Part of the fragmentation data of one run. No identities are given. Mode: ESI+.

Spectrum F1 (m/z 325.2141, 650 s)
[107.967]=75.3 | [135.112]=76.8 | [163.018]=81.2 | [191.178]=100.0 | [248.248]=92.8 | [251.927]=88.4 | [285.271]=73.9 | [286.309]=71.0
[287.316]=78.3 | [307.138]=78.3 | [321.894]=72.5 | [323.197]=79.7 | [323.356]=82.6 | [325.213]=88.4

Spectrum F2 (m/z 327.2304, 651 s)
[137.132]=8.5 | [194.064]=8.1 | [243.952]=9.4 | [261.104]=7.8 | [262.928]=19.6 | [268.051]=9.9 | [285.302]=9.4 | [286.309]=37.1
[287.316]=15.9 | [290.119]=8.5 | [291.229]=7.7 | [309.270]=8.4 | [325.221]=15.5 | [327.228]=100.0

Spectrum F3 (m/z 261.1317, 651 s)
[161.064]=12.7 | [161.894]=9.5 | [175.032]=13.3 | [178.075]=7.0 | [186.969]=11.4 | [200.953]=8.6 | [216.934]=11.2 | [219.892]=12.9
[220.111]=10.6 | [222.183]=8.6 | [249.130]=8.9 | [257.898]=8.7 | [259.149]=9.5 | [261.130]=100.0

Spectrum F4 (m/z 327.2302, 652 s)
[153.157]=6.7 | [187.168]=5.8 | [206.901]=4.8 | [269.892]=6.0 | [280.938]=5.5 | [281.927]=5.5 | [286.307]=25.1 | [286.888]=5.6
[292.068]=5.1 | [292.191]=6.2 | [296.887]=7.0 | [307.117]=5.1 | [325.212]=12.1 | [327.231]=100.0

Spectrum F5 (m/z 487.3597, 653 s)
[135.003]=14.7 | [245.032]=14.5 | [254.261]=12.7 | [305.084]=13.1 | [308.913]=12.4 | [335.657]=15.4 | [377.852]=14.7 | [406.203]=13.6
[441.879]=11.8 | [444.216]=12.0 | [451.130]=11.3 | [478.319]=12.4 | [484.954]=12.9 | [487.358]=100.0

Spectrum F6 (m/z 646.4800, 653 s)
[206.930]=13.1 | [224.237]=24.0 | [262.924]=13.9 | [297.234]=9.9 | [302.933]=12.4 | [325.213]=11.0 | [325.268]=13.0 | [335.190]=12.6
[343.048]=10.3 | [392.317]=11.6 | [394.231]=10.6 | [401.193]=9.9 | [610.378]=12.0 | [644.010]=100.0

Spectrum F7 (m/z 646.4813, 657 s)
[98.106]=12.4 | [227.954]=12.0 | [271.227]=12.4 | [322.226]=12.8 | [325.272]=13.1 | [326.272]=12.2 | [329.242]=19.8 | [338.902]=12.2
[341.247]=13.9 | [342.211]=11.8 | [376.265]=18.5 | [597.655]=12.6 | [644.009]=100.0 | [644.179]=12.2

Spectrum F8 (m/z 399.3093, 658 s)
[167.093]=13.1 | [202.981]=12.8 | [243.228]=17.3 | [266.960]=12.6 | [267.090]=16.4 | [330.879]=14.9 | [356.743]=16.7 | [357.939]=13.7
[357.995]=15.5 | [366.998]=14.6 | [368.021]=17.6 | [387.017]=14.2 | [397.173]=15.1 | [399.307]=100.0

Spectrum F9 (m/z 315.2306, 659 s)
[120.972]=9.9 | [154.891]=5.5 | [174.974]=8.9 | [201.165]=5.3 | [215.134]=5.2 | [220.120]=6.8 | [231.138]=5.2 | [272.248]=7.5
[284.110]=5.8 | [290.146]=7.7 | [303.147]=5.5 | [312.361]=5.7 | [313.212]=7.9 | [315.230]=100.0

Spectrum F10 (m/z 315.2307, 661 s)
[130.939]=7.8 | [149.059]=7.5 | [172.903]=7.5 | [215.982]=8.2 | [231.910]=8.1 | [250.926]=7.7 | [257.190]=7.4 | [264.964]=7.5
[274.914]=7.7 | [290.716]=8.8 | [293.942]=8.1 | [299.234]=9.1 | [303.924]=10.2 | [315.229]=100.0

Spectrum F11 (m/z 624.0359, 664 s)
[274.928]=2.6 | [331.954]=3.9 | [349.964]=2.5 | [351.958]=3.1 | [393.970]=4.0 | [413.976]=3.2 | [415.973]=3.2 | [455.984]=4.8
[475.993]=5.1 | [477.989]=5.0 | [540.006]=20.9 | [558.010]=7.2 | [622.029]=100.0 | [624.031]=2.9

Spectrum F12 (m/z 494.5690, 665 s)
[96.921]=14.7 | [268.051]=11.8 | [288.921]=11.8 | [323.954]=10.7 | [327.222]=11.8 | [339.903]=13.8 | [364.243]=12.7 | [364.886]=12.7
[381.004]=13.2 | [414.330]=12.3 | [414.747]=15.6 | [472.859]=11.8 | [480.197]=14.9 | [494.563]=100.0

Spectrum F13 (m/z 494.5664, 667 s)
[123.050]=11.0 | [161.127]=12.3 | [199.969]=11.2 | [255.968]=9.6 | [283.245]=11.0 | [303.123]=10.2 | [340.762]=11.2 | [341.207]=14.6
[414.318]=10.2 | [453.043]=10.0 | [453.797]=12.1 | [464.771]=12.9 | [465.170]=10.8 | [494.565]=100.0

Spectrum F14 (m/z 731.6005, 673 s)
[97.105]=16.2 | [124.998]=24.6 | [184.073]=100.0 | [185.080]=29.6 | [191.106]=12.9 | [311.264]=14.3 | [463.948]=14.8 | [518.367]=12.9
[546.260]=14.3 | [547.484]=15.0 | [589.554]=34.5 | [590.553]=20.2 | [591.575]=24.6 | [731.608]=61.7

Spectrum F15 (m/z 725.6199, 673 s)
[132.076]=16.8 | [261.004]=14.3 | [374.300]=100.0 | [375.304]=36.3 | [375.355]=12.5 | [376.299]=13.8 | [395.228]=12.7 | [412.857]=12.7
[453.789]=12.0 | [542.456]=18.8 | [543.443]=12.2 | [544.494]=12.2 | [560.515]=12.0 | [682.880]=12.0

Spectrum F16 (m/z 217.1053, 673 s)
[128.058]=12.2 | [136.925]=10.3 | [143.082]=9.8 | [144.093]=9.7 | [155.035]=9.0 | [161.097]=9.3 | [162.124]=11.7 | [167.090]=11.0
[169.101]=10.5 | [176.094]=13.8 | [198.147]=9.2 | [203.932]=13.0 | [212.211]=8.2 | [217.105]=100.0

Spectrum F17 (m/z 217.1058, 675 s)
[136.920]=8.7 | [146.110]=11.7 | [148.086]=12.4 | [164.977]=7.6 | [183.108]=7.4 | [195.060]=7.4 | [200.127]=7.2 | [200.958]=11.3
[204.939]=12.4 | [206.100]=10.6 | [210.931]=8.5 | [211.203]=8.2 | [214.123]=11.9 | [217.104]=100.0

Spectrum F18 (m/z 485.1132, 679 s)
[107.965]=12.5 | [184.069]=14.2 | [260.940]=12.2 | [397.173]=12.7 | [421.854]=12.0 | [423.310]=14.9 | [425.213]=15.2 | [430.957]=13.9
[435.243]=12.7 | [445.362]=15.6 | [448.753]=13.0 | [464.754]=13.5 | [468.197]=13.5 | [485.112]=100.0

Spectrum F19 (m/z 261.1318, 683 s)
[106.075]=13.8 | [115.960]=7.7 | [150.128]=7.2 | [162.977]=5.5 | [169.976]=8.5 | [203.142]=9.9 | [219.137]=10.2 | [222.176]=9.0
[223.975]=7.3 | [225.063]=10.6 | [259.090]=9.7 | [259.241]=10.9 | [259.279]=7.7 | [261.129]=100.0

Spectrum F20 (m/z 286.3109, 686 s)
[124.118]=5.6 | [135.087]=5.8 | [143.078]=4.4 | [145.100]=5.0 | [157.930]=4.1 | [161.134]=4.2 | [162.129]=4.2 | [198.910]=4.3
[201.117]=4.3 | [227.179]=4.4 | [259.191]=5.2 | [274.162]=4.7 | [284.205]=7.3 | [286.310]=100.0

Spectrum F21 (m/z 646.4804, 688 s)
[186.080]=11.5 | [197.193]=11.7 | [217.083]=12.4 | [266.174]=12.6 | [272.227]=11.4 | [274.980]=11.2 | [297.237]=18.0 | [325.275]=11.0
[329.245]=11.5 | [350.246]=11.4 | [426.971]=11.5 | [505.459]=19.3 | [644.006]=100.0 | [646.473]=16.6

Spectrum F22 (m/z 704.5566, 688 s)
[107.088]=16.8 | [107.967]=20.4 | [123.079]=14.0 | [135.114]=13.5 | [141.014]=14.2 | [166.068]=14.0 | [184.074]=100.0 | [475.273]=14.7
[563.531]=67.8 | [564.542]=18.2 | [565.549]=14.0 | [644.009]=17.5 | [676.188]=16.8 | [701.557]=14.0

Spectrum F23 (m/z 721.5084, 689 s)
[115.079]=6.6 | [141.161]=8.5 | [171.118]=6.9 | [184.068]=8.5 | [279.051]=7.1 | [282.275]=7.1 | [318.213]=6.8 | [359.877]=7.6
[512.435]=6.9 | [533.884]=6.7 | [577.569]=7.3 | [690.866]=7.1 | [718.213]=6.7 | [721.509]=100.0

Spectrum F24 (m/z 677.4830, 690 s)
[184.071]=6.5 | [289.246]=8.0 | [299.196]=6.9 | [313.135]=6.6 | [325.278]=8.2 | [326.287]=7.4 | [350.255]=7.2 | [362.241]=9.3
[372.168]=6.9 | [374.307]=6.5 | [489.734]=9.1 | [510.761]=7.2 | [675.950]=7.1 | [677.479]=100.0

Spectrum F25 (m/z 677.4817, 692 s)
[109.097]=9.1 | [200.959]=9.6 | [307.180]=8.9 | [326.269]=8.6 | [374.302]=8.8 | [375.302]=8.0 | [394.773]=9.3 | [450.809]=8.3
[474.939]=8.3 | [490.249]=7.7 | [580.892]=9.1 | [590.830]=9.4 | [643.917]=8.8 | [677.480]=100.0

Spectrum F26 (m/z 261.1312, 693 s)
[163.145]=7.5 | [181.019]=9.4 | [202.159]=9.6 | [202.893]=7.0 | [220.111]=9.1 | [228.110]=7.8 | [235.931]=7.5 | [237.067]=6.3
[245.185]=7.5 | [248.088]=6.8 | [259.088]=10.6 | [259.197]=10.1 | [259.284]=15.3 | [261.130]=100.0

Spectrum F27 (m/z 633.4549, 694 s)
[135.008]=10.0 | [163.033]=7.8 | [306.180]=7.8 | [327.227]=15.4 | [329.173]=8.3 | [329.241]=8.5 | [344.398]=7.5 | [350.206]=7.6
[372.959]=10.3 | [374.313]=7.8 | [517.312]=7.3 | [611.868]=7.6 | [631.328]=7.6 | [633.454]=100.0

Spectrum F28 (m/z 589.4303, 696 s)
[133.105]=8.3 | [180.025]=9.5 | [191.181]=12.6 | [226.951]=10.3 | [239.007]=10.3 | [258.275]=9.5 | [271.234]=13.3 | [282.285]=9.0
[304.260]=13.4 | [305.264]=9.6 | [311.187]=10.3 | [341.250]=13.3 | [473.002]=9.0 | [589.426]=100.0

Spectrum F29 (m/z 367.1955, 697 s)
[123.010]=9.5 | [125.007]=9.4 | [181.049]=10.5 | [249.105]=10.4 | [260.959]=9.5 | [277.112]=12.8 | [309.216]=15.9 | [327.233]=14.3
[329.243]=11.7 | [351.219]=9.8 | [353.173]=10.3 | [365.137]=49.3 | [365.239]=10.1 | [367.195]=100.0

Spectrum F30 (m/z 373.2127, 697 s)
[138.991]=10.4 | [167.093]=13.4 | [174.132]=10.0 | [197.979]=11.2 | [203.972]=13.6 | [241.948]=11.1 | [263.237]=10.4 | [278.300]=10.4
[328.000]=10.4 | [330.217]=11.4 | [335.930]=10.2 | [365.201]=10.4 | [367.189]=12.5 | [373.209]=100.0

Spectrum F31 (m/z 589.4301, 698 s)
[147.117]=10.2 | [189.166]=10.0 | [298.075]=15.1 | [301.137]=10.2 | [304.262]=9.8 | [373.196]=10.4 | [407.171]=10.6 | [428.312]=15.5
[444.249]=11.6 | [474.371]=12.6 | [550.337]=15.3 | [586.493]=10.4 | [587.477]=19.3 | [589.427]=100.0

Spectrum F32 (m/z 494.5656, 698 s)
[160.988]=8.1 | [171.021]=14.2 | [184.074]=11.1 | [209.114]=11.6 | [264.890]=9.2 | [270.314]=22.0 | [322.269]=7.4 | [335.806]=7.2
[367.197]=7.0 | [402.170]=7.6 | [425.110]=9.4 | [441.222]=11.8 | [450.150]=8.1 | [494.566]=100.0

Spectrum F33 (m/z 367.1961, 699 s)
[105.004]=13.8 | [131.085]=13.8 | [133.033]=15.4 | [133.102]=14.2 | [184.068]=30.3 | [199.109]=12.2 | [203.103]=16.0 | [210.062]=12.4
[264.264]=19.6 | [309.219]=17.4 | [319.215]=13.4 | [327.232]=26.5 | [334.695]=16.0 | [367.195]=100.0

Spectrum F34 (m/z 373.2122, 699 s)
[101.099]=13.5 | [120.096]=10.9 | [124.125]=10.8 | [131.085]=10.8 | [168.935]=9.9 | [225.174]=11.4 | [230.908]=9.3 | [245.943]=9.5
[278.283]=13.2 | [298.941]=10.9 | [343.678]=11.3 | [345.796]=10.8 | [358.000]=10.4 | [373.207]=100.0

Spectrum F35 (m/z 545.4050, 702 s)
[162.946]=12.2 | [234.935]=9.2 | [269.222]=9.2 | [270.912]=9.0 | [270.981]=8.8 | [288.944]=12.2 | [314.919]=9.2 | [322.866]=10.6
[336.795]=8.8 | [346.903]=9.2 | [378.235]=13.8 | [402.106]=9.0 | [462.984]=9.0 | [545.397]=100.0

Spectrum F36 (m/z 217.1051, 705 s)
[128.990]=12.5 | [130.030]=9.3 | [138.136]=6.2 | [156.901]=6.8 | [171.068]=8.0 | [173.062]=6.3 | [174.987]=8.5 | [176.126]=8.5
[185.020]=7.3 | [190.892]=9.7 | [190.955]=9.3 | [211.064]=7.9 | [217.103]=100.0

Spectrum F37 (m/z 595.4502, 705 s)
[236.971]=10.6 | [268.993]=10.4 | [287.211]=13.0 | [309.219]=100.0 | [310.224]=32.4 | [327.229]=27.2 | [328.229]=12.1 | [344.202]=11.5
[445.290]=11.1 | [449.762]=13.4 | [471.311]=13.2 | [506.170]=10.6 | [512.142]=10.7 | [564.338]=11.3

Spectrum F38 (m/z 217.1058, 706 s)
[103.057]=8.4 | [113.115]=5.9 | [117.071]=7.0 | [125.988]=6.8 | [128.058]=8.5 | [140.967]=13.7 | [165.011]=4.6 | [169.150]=8.5
[171.112]=3.6 | [174.101]=6.4 | [182.011]=9.6 | [193.106]=10.6 | [197.145]=9.6 | [217.103]=100.0

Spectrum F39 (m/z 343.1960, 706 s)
[105.002]=12.9 | [151.039]=12.3 | [156.944]=12.3 | [163.074]=10.8 | [167.032]=11.4 | [184.064]=13.7 | [205.056]=12.9 | [215.053]=12.3
[237.085]=11.0 | [248.069]=15.8 | [255.048]=11.6 | [260.153]=15.4 | [265.100]=12.3 | [343.193]=100.0

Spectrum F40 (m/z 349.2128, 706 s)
[91.056]=11.3 | [149.025]=11.3 | [181.110]=12.8 | [229.929]=9.7 | [264.268]=11.7 | [283.875]=12.4 | [286.177]=12.4 | [308.255]=13.0
[308.968]=10.2 | [309.218]=73.7 | [310.224]=10.6 | [311.229]=9.9 | [328.233]=11.3 | [349.209]=100.0

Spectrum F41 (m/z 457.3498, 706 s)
[111.121]=7.4 | [119.089]=10.8 | [150.130]=9.2 | [169.196]=9.6 | [170.067]=7.7 | [252.000]=7.9 | [271.102]=7.7 | [295.161]=8.2
[307.135]=7.6 | [375.866]=7.9 | [420.340]=7.6 | [428.283]=10.7 | [435.322]=8.3 | [457.350]=100.0

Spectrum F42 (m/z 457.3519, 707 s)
[145.099]=9.7 | [161.962]=7.9 | [184.071]=8.4 | [197.979]=8.7 | [198.969]=10.4 | [243.169]=8.2 | [289.225]=9.2 | [322.251]=7.7
[337.182]=9.6 | [412.719]=10.7 | [414.180]=8.2 | [455.206]=11.9 | [455.335]=8.4 | [457.349]=100.0

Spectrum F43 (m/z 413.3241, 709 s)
[150.975]=9.2 | [172.934]=9.2 | [194.087]=8.1 | [279.117]=8.4 | [323.181]=8.1 | [340.230]=9.8 | [373.216]=8.1 | [385.281]=8.8
[389.201]=10.2 | [389.909]=8.2 | [394.287]=10.8 | [396.277]=8.7 | [406.344]=11.5 | [413.323]=100.0

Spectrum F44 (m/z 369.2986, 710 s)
[119.084]=13.5 | [124.127]=9.2 | [135.117]=11.9 | [147.117]=22.9 | [184.070]=9.2 | [187.149]=14.1 | [191.181]=10.4 | [202.986]=9.1
[242.214]=11.6 | [309.220]=13.1 | [327.230]=14.7 | [338.001]=9.8 | [359.262]=10.2 | [369.296]=100.0

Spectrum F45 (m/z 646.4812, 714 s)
[271.225]=24.2 | [297.243]=18.9 | [315.018]=16.3 | [315.202]=16.7 | [325.264]=19.8 | [327.236]=13.9 | [350.245]=24.5 | [367.269]=15.0
[418.969]=12.6 | [505.458]=19.4 | [533.791]=13.4 | [601.407]=14.1 | [630.428]=15.0 | [644.009]=100.0

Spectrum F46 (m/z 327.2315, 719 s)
[95.088]=13.5 | [147.078]=15.6 | [154.943]=20.9 | [175.155]=15.9 | [199.101]=21.5 | [269.232]=13.8 | [285.279]=18.8 | [286.308]=18.5
[303.293]=13.8 | [309.225]=18.2 | [311.227]=18.2 | [325.217]=18.8 | [325.271]=100.0 | [327.228]=67.6

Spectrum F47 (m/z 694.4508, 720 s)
[184.069]=13.5 | [185.080]=13.3 | [271.139]=13.9 | [311.290]=10.9 | [323.224]=10.9 | [365.148]=10.9 | [385.195]=11.9 | [493.330]=12.3
[494.560]=11.1 | [506.188]=11.1 | [523.582]=13.3 | [529.423]=11.1 | [691.923]=11.9 | [694.446]=100.0

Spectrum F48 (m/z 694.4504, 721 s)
[164.148]=7.8 | [166.089]=10.8 | [184.069]=7.2 | [331.263]=7.5 | [345.119]=8.1 | [377.249]=8.5 | [439.318]=7.5 | [494.958]=7.4
[512.174]=9.9 | [598.819]=7.4 | [625.894]=7.2 | [635.285]=16.7 | [644.018]=8.4 | [694.443]=100.0

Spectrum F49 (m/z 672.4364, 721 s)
[104.105]=12.1 | [137.095]=12.9 | [175.153]=9.3 | [184.077]=9.3 | [248.954]=9.2 | [325.272]=30.1 | [325.317]=10.0 | [326.275]=12.5
[348.225]=14.3 | [526.843]=10.4 | [531.476]=9.7 | [598.921]=10.7 | [661.432]=13.0 | [672.431]=100.0

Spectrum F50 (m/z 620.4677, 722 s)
[225.934]=16.6 | [269.938]=18.6 | [291.939]=17.2 | [331.956]=42.2 | [333.951]=18.0 | [351.960]=15.8 | [393.971]=21.5 | [413.974]=32.4
[455.985]=46.7 | [475.994]=18.2 | [477.989]=60.0 | [494.014]=16.5 | [540.007]=100.0 | [558.016]=33.3

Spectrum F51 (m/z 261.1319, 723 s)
[116.031]=7.0 | [133.013]=3.9 | [160.978]=6.5 | [216.922]=4.4 | [219.895]=4.5 | [222.185]=11.2 | [238.967]=4.6 | [258.291]=5.1
[261.130]=100.0

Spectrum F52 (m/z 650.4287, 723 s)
[95.080]=9.4 | [96.088]=6.8 | [147.098]=9.2 | [166.078]=7.2 | [292.916]=7.0 | [294.939]=7.0 | [298.252]=6.8 | [304.184]=6.8
[335.901]=6.9 | [380.922]=6.9 | [450.294]=7.8 | [467.147]=6.9 | [647.953]=8.8 | [650.422]=100.0

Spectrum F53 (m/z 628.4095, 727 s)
[173.074]=3.0 | [177.110]=2.9 | [267.188]=2.4 | [314.934]=2.8 | [358.859]=3.2 | [391.207]=2.5 | [423.942]=2.8 | [438.238]=2.6
[505.351]=2.4 | [573.882]=3.2 | [625.925]=2.9 | [626.213]=2.5 | [626.512]=3.0 | [628.407]=100.0

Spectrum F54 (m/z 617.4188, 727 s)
[133.091]=67.1 | [134.998]=71.6 | [144.077]=85.3 | [289.175]=86.4 | [300.226]=65.9 | [327.233]=65.9 | [329.241]=78.4 | [334.193]=69.3
[393.959]=65.9 | [417.228]=75.0 | [482.079]=77.3 | [504.519]=100.0 | [540.015]=72.7 | [557.147]=68.2

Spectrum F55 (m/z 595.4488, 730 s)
[135.001]=11.6 | [168.103]=12.9 | [226.945]=11.6 | [228.200]=12.2 | [306.265]=12.2 | [307.196]=11.4 | [309.218]=100.0 | [310.221]=31.6
[327.227]=22.4 | [328.242]=23.5 | [329.261]=13.5 | [377.214]=12.2 | [436.240]=11.8 | [559.394]=11.6

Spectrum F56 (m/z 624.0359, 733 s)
[248.978]=1.9 | [289.942]=2.5 | [290.925]=2.5 | [351.967]=2.0 | [393.971]=3.5 | [413.974]=3.8 | [415.968]=3.0 | [416.974]=1.9
[455.988]=3.9 | [475.994]=6.1 | [477.989]=4.9 | [540.005]=10.1 | [558.016]=2.6 | [622.028]=100.0

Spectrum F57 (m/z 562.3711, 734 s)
[158.970]=2.5 | [195.093]=3.2 | [276.159]=2.7 | [453.200]=2.4 | [499.307]=3.2 | [503.790]=2.5 | [534.201]=2.8 | [551.874]=3.5
[559.418]=10.4 | [559.846]=3.3 | [560.370]=2.6 | [560.414]=4.8 | [560.544]=2.8 | [562.366]=100.0

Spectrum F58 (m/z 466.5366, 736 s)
[181.100]=15.0 | [188.035]=11.7 | [241.825]=12.4 | [243.291]=11.0 | [262.927]=10.5 | [329.165]=11.2 | [332.953]=11.7 | [349.231]=13.5
[351.899]=11.5 | [411.314]=11.5 | [418.387]=14.7 | [419.206]=13.8 | [446.194]=11.9 | [466.534]=100.0

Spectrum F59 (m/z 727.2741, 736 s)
[95.088]=15.1 | [135.001]=17.9 | [165.126]=14.7 | [184.072]=100.0 | [226.948]=13.3 | [265.259]=21.8 | [306.351]=12.2 | [310.307]=15.8
[501.332]=12.8 | [589.549]=34.4 | [590.564]=22.0 | [636.946]=12.6 | [660.279]=13.1 | [727.270]=17.0

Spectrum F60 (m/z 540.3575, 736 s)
[172.111]=3.3 | [200.954]=3.4 | [270.981]=3.5 | [369.320]=3.5 | [377.771]=3.3 | [394.188]=3.3 | [465.767]=4.4 | [475.338]=3.6
[529.369]=3.6 | [529.858]=3.5 | [537.583]=6.1 | [537.883]=4.0 | [538.577]=3.9 | [540.355]=100.0

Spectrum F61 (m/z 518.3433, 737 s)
[134.999]=6.1 | [158.967]=7.8 | [177.116]=7.3 | [254.140]=5.5 | [322.191]=6.5 | [385.270]=6.2 | [406.260]=6.7 | [474.094]=6.0
[475.320]=6.5 | [477.276]=7.5 | [478.328]=8.6 | [515.397]=17.6 | [516.394]=23.4 | [518.342]=100.0

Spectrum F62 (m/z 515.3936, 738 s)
[162.031]=12.5 | [166.094]=12.3 | [200.956]=13.6 | [206.996]=15.9 | [339.236]=11.9 | [345.255]=13.8 | [388.264]=11.5 | [429.050]=11.3
[478.237]=11.1 | [485.835]=14.2 | [505.257]=11.7 | [507.352]=11.7 | [512.399]=12.5 | [515.392]=100.0

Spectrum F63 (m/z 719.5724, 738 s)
[184.074]=100.0 | [185.073]=25.7 | [276.937]=11.9 | [278.914]=12.3 | [308.301]=11.1 | [309.928]=12.1 | [315.867]=11.1 | [452.306]=12.1
[547.167]=15.0 | [577.551]=28.1 | [578.554]=11.3 | [717.471]=14.2 | [717.580]=20.4 | [719.581]=50.0

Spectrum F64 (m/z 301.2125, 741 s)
[111.081]=8.9 | [139.146]=7.8 | [171.084]=8.6 | [184.896]=6.8 | [222.150]=8.1 | [240.239]=9.3 | [241.859]=7.7 | [257.251]=10.1
[258.250]=22.0 | [258.291]=6.8 | [281.253]=8.7 | [283.219]=7.4 | [299.320]=7.8 | [301.209]=100.0

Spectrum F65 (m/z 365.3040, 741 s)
[95.084]=2.7 | [105.037]=3.2 | [107.082]=2.8 | [184.077]=4.7 | [240.184]=2.4 | [295.185]=2.4 | [301.203]=2.6 | [307.281]=2.4
[334.252]=2.5 | [349.108]=2.9 | [350.068]=2.9 | [361.258]=2.5 | [363.298]=2.7 | [365.302]=100.0

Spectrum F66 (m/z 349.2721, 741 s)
[123.116]=12.5 | [131.087]=9.6 | [135.121]=14.0 | [136.009]=10.7 | [287.228]=9.2 | [289.141]=11.3 | [289.250]=12.1 | [301.209]=15.4
[309.216]=28.5 | [310.219]=11.9 | [311.247]=15.6 | [326.179]=12.5 | [333.276]=12.3 | [349.271]=100.0

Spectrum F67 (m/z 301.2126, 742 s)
[101.059]=5.7 | [157.101]=6.6 | [174.064]=7.1 | [182.165]=5.6 | [187.170]=5.8 | [240.237]=7.5 | [256.143]=6.6 | [258.248]=22.9
[259.142]=5.3 | [259.248]=7.0 | [276.261]=10.5 | [281.226]=6.1 | [299.320]=7.1 | [301.211]=100.0

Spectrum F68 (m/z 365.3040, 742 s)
[109.100]=4.9 | [123.112]=3.8 | [138.094]=4.2 | [261.110]=3.9 | [279.091]=4.5 | [287.228]=4.0 | [307.267]=4.2 | [309.215]=7.0
[322.215]=4.8 | [327.224]=6.3 | [344.235]=4.4 | [354.251]=4.6 | [363.150]=4.2 | [365.303]=100.0

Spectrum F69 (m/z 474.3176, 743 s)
[124.994]=3.2 | [135.001]=3.3 | [301.206]=3.8 | [335.197]=3.7 | [340.300]=3.9 | [351.194]=4.3 | [387.895]=4.0 | [389.209]=3.4
[431.159]=3.1 | [435.273]=3.7 | [446.311]=2.9 | [471.307]=3.2 | [472.362]=3.5 | [474.315]=100.0

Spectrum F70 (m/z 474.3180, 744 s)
[170.106]=3.6 | [200.960]=3.9 | [202.086]=3.5 | [214.152]=6.2 | [289.736]=3.4 | [309.210]=4.1 | [315.234]=3.4 | [371.741]=4.9
[376.183]=5.3 | [431.151]=3.6 | [463.331]=4.4 | [471.304]=5.1 | [472.330]=5.1 | [474.316]=100.0

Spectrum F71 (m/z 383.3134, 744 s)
[144.962]=9.6 | [150.138]=13.3 | [161.039]=10.5 | [161.960]=11.6 | [184.006]=9.8 | [184.066]=10.7 | [196.054]=9.6 | [271.237]=11.0
[291.273]=12.3 | [325.256]=12.1 | [331.212]=13.0 | [352.784]=9.6 | [381.277]=10.3 | [383.310]=100.0

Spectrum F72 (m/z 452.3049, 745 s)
[149.098]=7.5 | [155.104]=7.5 | [318.092]=6.2 | [321.220]=5.9 | [323.263]=7.7 | [348.272]=6.2 | [353.255]=7.0 | [353.293]=6.8
[385.070]=6.9 | [386.211]=8.7 | [416.277]=7.6 | [435.329]=6.9 | [449.296]=7.0 | [452.302]=100.0

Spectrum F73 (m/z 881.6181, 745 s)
[115.964]=9.5 | [244.982]=7.8 | [272.100]=10.8 | [286.992]=9.0 | [289.012]=8.1 | [405.822]=8.0 | [489.117]=11.0 | [767.016]=8.6
[796.052]=8.3 | [844.635]=9.3 | [878.471]=9.8 | [878.586]=10.0 | [879.843]=8.6 | [881.620]=100.0

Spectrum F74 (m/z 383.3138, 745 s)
[182.931]=11.1 | [184.889]=10.5 | [261.126]=8.3 | [295.209]=12.8 | [308.303]=16.9 | [313.205]=9.4 | [314.209]=17.1 | [324.309]=8.9
[331.220]=18.1 | [332.223]=10.2 | [360.252]=9.6 | [366.366]=9.0 | [367.189]=9.0 | [383.313]=100.0

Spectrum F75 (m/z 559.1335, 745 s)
[184.980]=19.8 | [200.944]=24.7 | [220.936]=23.5 | [224.878]=23.0 | [265.265]=26.8 | [272.113]=23.0 | [299.251]=19.8 | [423.814]=25.1
[429.821]=18.5 | [453.013]=21.4 | [476.932]=18.9 | [556.376]=27.1 | [557.367]=20.6 | [559.130]=100.0

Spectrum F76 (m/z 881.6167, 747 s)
[184.070]=10.7 | [226.960]=13.5 | [338.880]=10.7 | [403.029]=15.0 | [437.193]=15.0 | [471.826]=12.2 | [477.810]=13.5 | [494.568]=11.1
[545.056]=11.1 | [569.204]=12.6 | [700.819]=11.5 | [724.520]=11.3 | [832.452]=12.4 | [881.615]=100.0

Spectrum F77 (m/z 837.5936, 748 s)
[93.069]=5.7 | [104.107]=6.6 | [146.983]=8.4 | [179.174]=5.2 | [184.073]=41.2 | [185.077]=5.8 | [186.080]=5.6 | [527.346]=6.8
[652.593]=6.7 | [777.601]=5.3 | [788.781]=5.4 | [833.644]=6.0 | [835.664]=7.0 | [837.591]=100.0

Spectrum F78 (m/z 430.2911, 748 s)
[90.978]=14.5 | [147.083]=24.5 | [158.005]=18.2 | [158.962]=17.5 | [184.071]=14.5 | [264.877]=21.2 | [271.244]=19.3 | [296.798]=17.5
[296.863]=14.5 | [384.766]=19.0 | [386.180]=17.1 | [393.284]=14.1 | [428.309]=16.0 | [430.288]=100.0

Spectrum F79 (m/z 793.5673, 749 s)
[107.961]=6.2 | [125.000]=6.0 | [128.956]=6.3 | [173.076]=6.3 | [184.071]=13.9 | [238.060]=6.3 | [585.540]=6.2 | [591.154]=6.2
[625.446]=5.8 | [625.870]=6.5 | [738.542]=7.4 | [743.331]=6.6 | [790.620]=6.4 | [793.563]=100.0

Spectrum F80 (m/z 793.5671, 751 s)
[148.038]=6.2 | [150.124]=6.8 | [184.070]=36.1 | [255.207]=6.6 | [327.229]=7.7 | [400.989]=6.0 | [436.245]=6.4 | [439.818]=9.1
[503.406]=6.2 | [637.850]=6.2 | [744.541]=6.4 | [790.586]=7.8 | [791.587]=7.4 | [793.564]=100.0

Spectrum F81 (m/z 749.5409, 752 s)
[109.104]=7.0 | [125.000]=5.3 | [184.072]=40.1 | [297.237]=5.4 | [327.229]=7.3 | [395.236]=5.6 | [405.173]=5.7 | [504.269]=5.8
[522.372]=8.0 | [564.537]=5.7 | [590.568]=5.3 | [746.610]=5.7 | [747.599]=7.6 | [749.536]=100.0

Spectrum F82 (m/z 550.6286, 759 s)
[135.077]=14.8 | [226.960]=10.7 | [227.182]=11.1 | [298.344]=18.1 | [311.844]=12.9 | [375.932]=11.4 | [381.299]=11.1 | [386.799]=15.1
[394.892]=12.4 | [399.282]=12.7 | [422.316]=12.2 | [548.470]=10.7 | [549.092]=14.4 | [550.628]=100.0

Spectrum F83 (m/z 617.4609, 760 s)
[93.072]=14.7 | [125.990]=9.6 | [200.947]=9.6 | [204.179]=9.4 | [326.812]=10.2 | [363.875]=11.7 | [393.987]=9.7 | [429.207]=10.7
[492.336]=10.9 | [540.010]=13.8 | [540.096]=9.4 | [558.001]=17.3 | [615.468]=10.0 | [617.456]=100.0

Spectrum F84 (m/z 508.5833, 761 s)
[135.003]=8.1 | [184.071]=17.3 | [230.884]=9.4 | [243.937]=8.6 | [252.259]=8.2 | [268.302]=7.9 | [283.071]=7.7 | [314.994]=8.2
[325.281]=9.8 | [371.953]=10.3 | [463.310]=14.9 | [465.377]=11.3 | [504.144]=12.0 | [508.583]=100.0

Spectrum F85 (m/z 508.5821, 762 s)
[135.007]=7.8 | [174.012]=7.5 | [239.244]=6.9 | [256.301]=8.9 | [376.893]=7.9 | [398.721]=10.3 | [416.983]=6.7 | [423.282]=8.1
[445.341]=8.3 | [448.340]=7.8 | [451.397]=6.9 | [503.907]=8.3 | [505.543]=7.8 | [508.581]=100.0

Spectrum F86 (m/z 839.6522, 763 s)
[146.982]=11.0 | [184.073]=100.0 | [226.952]=11.4 | [255.214]=10.9 | [275.214]=10.9 | [302.029]=11.2 | [656.608]=12.0 | [775.586]=11.5
[835.607]=13.7 | [835.690]=15.4 | [836.630]=18.4 | [837.588]=17.4 | [837.625]=19.7 | [837.666]=17.7

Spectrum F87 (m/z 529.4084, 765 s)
[121.104]=13.5 | [168.082]=12.8 | [182.923]=9.8 | [226.948]=18.5 | [305.174]=12.6 | [314.238]=11.7 | [329.147]=13.7 | [421.241]=12.6
[487.371]=9.6 | [489.308]=15.9 | [491.306]=12.8 | [502.500]=9.6 | [526.528]=15.4 | [529.408]=100.0

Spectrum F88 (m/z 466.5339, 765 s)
[107.967]=8.4 | [115.954]=9.2 | [154.134]=8.8 | [226.951]=10.3 | [242.295]=10.1 | [243.952]=9.5 | [270.284]=8.2 | [330.908]=8.4
[399.258]=9.3 | [407.363]=8.8 | [436.835]=12.0 | [464.243]=8.8 | [464.347]=9.5 | [466.535]=100.0

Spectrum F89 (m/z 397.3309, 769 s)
[155.089]=11.8 | [167.034]=8.9 | [180.033]=9.7 | [184.071]=11.1 | [191.065]=8.5 | [229.917]=7.5 | [242.865]=7.3 | [243.055]=7.8
[273.994]=8.3 | [309.217]=12.8 | [315.867]=8.2 | [378.007]=9.9 | [389.256]=8.7 | [397.327]=100.0

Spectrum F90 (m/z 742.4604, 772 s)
[184.073]=30.3 | [245.955]=8.5 | [309.294]=8.8 | [536.346]=9.6 | [601.540]=10.4 | [708.305]=11.6 | [708.462]=100.0 | [708.961]=58.4
[709.469]=34.3 | [709.962]=19.4 | [725.559]=9.0 | [738.528]=9.1 | [740.553]=13.9 | [742.471]=13.7

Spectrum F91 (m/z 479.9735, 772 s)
[184.890]=58.2 | [283.178]=48.5 | [345.907]=40.8 | [364.661]=49.5 | [396.875]=40.8 | [417.138]=53.4 | [439.314]=38.8 | [451.371]=59.2
[457.357]=58.2 | [464.437]=38.8 | [477.333]=64.1 | [478.318]=100.0 | [478.344]=89.3 | [478.433]=41.8

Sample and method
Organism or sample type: Streptococcus sp. C150
Mass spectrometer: maXis
Sample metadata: material: biofilm extract
Data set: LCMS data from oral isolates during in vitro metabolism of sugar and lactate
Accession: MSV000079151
